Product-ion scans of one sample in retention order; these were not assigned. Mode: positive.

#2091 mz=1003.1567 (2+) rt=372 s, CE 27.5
104.107 100
496.340 31
184.073 30
518.322 18
459.246 14
86.096 7
478.330 7
497.343 6

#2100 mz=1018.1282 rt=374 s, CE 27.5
184.073 100
104.107 25
496.339 13
522.354 4
185.076 3
478.329 3
86.096 3

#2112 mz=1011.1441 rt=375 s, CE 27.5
104.107 100
184.073 18
459.247 5
86.096 4
767.609 4
637.268 3

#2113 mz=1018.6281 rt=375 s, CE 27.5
184.073 100
104.107 47
496.339 15
497.342 8
185.077 8
522.354 7
523.357 5
478.328 4
105.110 4
86.096 4

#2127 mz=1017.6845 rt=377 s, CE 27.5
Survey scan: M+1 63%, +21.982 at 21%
184.073 100
104.107 74
496.339 29
522.354 25
478.329 8
504.344 5
86.096 5

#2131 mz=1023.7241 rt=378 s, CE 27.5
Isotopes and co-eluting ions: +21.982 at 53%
104.107 100
184.073 86
496.339 35
529.399 22
528.392 14
478.327 8
86.096 4
511.388 3
485.262 3

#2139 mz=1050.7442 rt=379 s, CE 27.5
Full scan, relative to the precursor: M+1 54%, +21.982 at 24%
184.073 100
104.107 90
529.398 30
522.355 28
511.387 7
504.344 7
86.096 5

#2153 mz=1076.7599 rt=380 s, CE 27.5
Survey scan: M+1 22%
184.073 100
104.107 46
529.399 14
86.096 4

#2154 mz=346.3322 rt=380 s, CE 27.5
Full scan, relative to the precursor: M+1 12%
346.332 100
121.101 8
57.034 7
67.054 7
81.070 6
286.310 6
69.070 6
83.086 6
95.085 6
135.116 5
97.065 4
98.104 4
124.160 4
94.931 4
113.950 4
105.872 4
149.132 4
95.099 4

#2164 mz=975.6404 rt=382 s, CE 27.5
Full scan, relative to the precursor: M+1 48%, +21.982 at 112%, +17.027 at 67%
184.073 100
104.107 92
522.355 55
504.344 14
496.338 8
86.096 4

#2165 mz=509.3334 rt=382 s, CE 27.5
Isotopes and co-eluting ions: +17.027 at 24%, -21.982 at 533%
346.333 100
164.008 77
120.966 68
466.292 61
184.074 20
368.314 10
491.287 5
145.998 4
104.107 4
185.076 3
379.237 3

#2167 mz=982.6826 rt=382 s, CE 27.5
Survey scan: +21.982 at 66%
104.107 100
184.073 94
529.399 70
511.388 16
86.096 5

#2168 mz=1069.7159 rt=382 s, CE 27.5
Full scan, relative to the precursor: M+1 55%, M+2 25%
184.073 100
104.107 42
522.355 10

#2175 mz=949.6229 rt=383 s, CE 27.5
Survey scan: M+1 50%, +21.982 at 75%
184.073 100
104.107 93
496.339 69
478.328 20

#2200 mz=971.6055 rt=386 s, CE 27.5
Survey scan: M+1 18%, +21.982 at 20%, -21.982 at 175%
104.107 100
459.247 80
518.322 40
184.073 6
86.096 5
118.922 3
503.195 3
146.981 3
599.510 3

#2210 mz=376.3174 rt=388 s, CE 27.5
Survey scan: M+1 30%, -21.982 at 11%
376.318 100
188.091 2
171.138 2
189.095 1
171.084 1
83.898 1
116.922 1
72.979 1

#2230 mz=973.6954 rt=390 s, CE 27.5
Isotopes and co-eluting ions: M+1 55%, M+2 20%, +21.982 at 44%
346.333 100
62.060 23
469.342 12
487.350 6
347.338 4
346.375 3

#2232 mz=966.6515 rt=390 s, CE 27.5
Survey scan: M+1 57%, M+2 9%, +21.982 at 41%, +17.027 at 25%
339.289 100
346.332 87
62.060 37
469.340 12
155.010 10
462.296 8
315.337 8
487.350 5
216.062 4
480.305 4
184.074 3

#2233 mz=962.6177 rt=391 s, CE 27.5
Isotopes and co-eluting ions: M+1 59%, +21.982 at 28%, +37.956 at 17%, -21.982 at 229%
466.292 100
433.232 81
509.334 58
476.275 44
415.222 21
448.280 18
184.074 5
300.264 3
187.215 3
95.970 3

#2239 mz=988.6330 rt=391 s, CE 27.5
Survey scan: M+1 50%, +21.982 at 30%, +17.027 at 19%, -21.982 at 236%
466.291 100
459.247 98
502.290 48
509.333 45
448.281 21
441.236 21
346.331 4
164.007 4
145.998 4
104.106 3
51.027 3

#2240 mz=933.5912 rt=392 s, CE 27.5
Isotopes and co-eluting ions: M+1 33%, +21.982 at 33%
339.289 100
313.273 75
62.060 29
184.073 17
142.027 6
682.720 6
308.292 6
155.010 5
421.675 5
402.334 5
267.924 5
216.889 5
58.018 4

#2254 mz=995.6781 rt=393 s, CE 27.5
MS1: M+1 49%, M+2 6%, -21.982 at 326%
466.291 100
509.334 57
448.282 21
346.333 3

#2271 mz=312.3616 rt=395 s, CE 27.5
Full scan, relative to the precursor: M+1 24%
312.362 100
60.081 1

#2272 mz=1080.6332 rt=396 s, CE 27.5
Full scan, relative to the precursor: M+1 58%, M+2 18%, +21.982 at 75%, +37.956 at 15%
339.289 100
62.060 21
155.010 5
462.295 5
308.294 5
265.252 4

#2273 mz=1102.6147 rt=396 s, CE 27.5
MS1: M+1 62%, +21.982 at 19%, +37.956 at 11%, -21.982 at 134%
459.247 100
502.288 34
441.237 21
623.315 17
443.254 13
283.018 7
104.107 6
339.289 6
51.027 3

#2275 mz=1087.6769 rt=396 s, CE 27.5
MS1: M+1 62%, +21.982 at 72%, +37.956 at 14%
346.332 100
62.060 22
469.341 8
315.339 4
216.062 3
426.300 3

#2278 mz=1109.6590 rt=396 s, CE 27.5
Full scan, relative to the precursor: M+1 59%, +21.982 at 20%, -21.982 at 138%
466.291 100
509.333 49
623.319 23
448.282 21
443.254 13
283.017 4
265.009 4

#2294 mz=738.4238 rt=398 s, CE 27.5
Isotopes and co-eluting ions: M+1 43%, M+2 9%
102.128 100

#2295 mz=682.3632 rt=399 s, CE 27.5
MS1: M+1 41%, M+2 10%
581.242 100
637.304 37
525.181 30
393.085 7
184.073 4
469.115 4
337.023 3

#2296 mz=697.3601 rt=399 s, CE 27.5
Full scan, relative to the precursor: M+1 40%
581.242 100
525.179 38
637.304 23
393.085 12
60.081 7
337.023 6
469.117 6
582.244 3

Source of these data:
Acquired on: Thermo Q Exactive Orbitrap
Method: positive mode
Run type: pooled QC
Sample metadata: treatment: Control Diet; sample source: Heart; chromatography: Reversed phase; Imtakt Cadenza CD-C18 (150 x 2.1mm, 3um); genotype: CHCHD10 S55L Het
Dataset: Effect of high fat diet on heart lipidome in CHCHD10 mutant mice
